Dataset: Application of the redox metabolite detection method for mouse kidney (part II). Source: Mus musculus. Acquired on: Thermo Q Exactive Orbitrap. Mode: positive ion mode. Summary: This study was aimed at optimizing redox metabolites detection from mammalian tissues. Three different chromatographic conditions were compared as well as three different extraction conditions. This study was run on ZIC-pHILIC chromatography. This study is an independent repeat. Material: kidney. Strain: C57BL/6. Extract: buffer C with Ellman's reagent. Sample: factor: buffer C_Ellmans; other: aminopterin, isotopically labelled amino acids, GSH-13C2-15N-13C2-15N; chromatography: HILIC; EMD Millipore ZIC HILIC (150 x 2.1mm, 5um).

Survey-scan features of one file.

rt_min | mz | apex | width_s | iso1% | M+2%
9.66 | 260.027 | 4.2e5 | 13 | - | -
9.66 | 131.034 | 3.3e5 | 13 | - | -
9.66 | 317.083 | 3.2e5 | 13 | - | -
9.66 | 347.156 | 3.0e5 | 22 | - | -
9.66 | 391.284 | 3.0e5 | 197 | - | -
9.66 | 568.185 | 2.7e5 | 13 | - | -
9.66 | 176.055 | 2.1e5 | 22 | - | -
9.66 | 245.113 | 2.1e5 | 18 | - | -
9.66 | 440.199 | 1.9e5 | 9 | - | -
9.66 | 763.229 | 1.8e5 | 9 | - | -
9.66 | 338.182 | 1.6e5 | 15 | - | -
9.66 | 274.103 | 1.3e5 | 24 | - | -
9.66 | 480.197 | 9.0e4 | 7 | - | -
9.69 | 154.074 | 7.0e5 | 15 | - | -
9.69 | 562.096 | 6.0e5 | 13 | - | -
9.69 | 703.575 | 4.6e5 | 69 | - | -
9.69 | 118.056 | 3.4e5 | 9 | - | -
9.69 | 261.155 | 2.9e5 | 12 | - | -
9.69 | 226.038 | 2.3e5 | 13 | - | -
9.69 | 379.238 | 2.2e5 | 237 | - | -
9.69 | 480.114 | 2.0e5 | 10 | - | -
9.69 | 426.183 | 1.8e5 | 9 | - | -
9.69 | 85.028 | 1.6e5 | 16 | - | -
9.69 | 186.007 | 1.5e5 | 7 | - | -
9.69 | 310.176 | 1.4e5 | 18 | - | -
9.69 | 564.214 | 1.4e5 | 10 | - | -
9.69 | 806.568 | 1.3e5 | 16 | - | -
9.69 | 172.072 | 1.3e5 | 24 | - | -
9.71 | 222.079 | 5.1e5 | 10 | - | -
9.71 | 548.142 | 3.6e5 | 12 | - | -
9.71 | 214.091 | 3.1e5 | 32 | - | -
9.71 | 130.061 | 3.1e5 | 9 | - | -
9.71 | 475.083 | 2.9e5 | 12 | - | -
9.71 | 294.040 | 2.1e5 | 12 | - | -
9.71 | 427.151 | 2.0e5 | 12 | - | -
9.71 | 227.034 | 2.0e5 | 12 | - | -
9.71 | 220.082 | 1.5e5 | 16 | - | -
9.71 | 386.240 | 1.3e5 | 12 | - | -
9.74 | 101.035 | 6.4e5 | 10 | - | -
9.74 | 333.117 | 5.3e5 | 10 | - | -
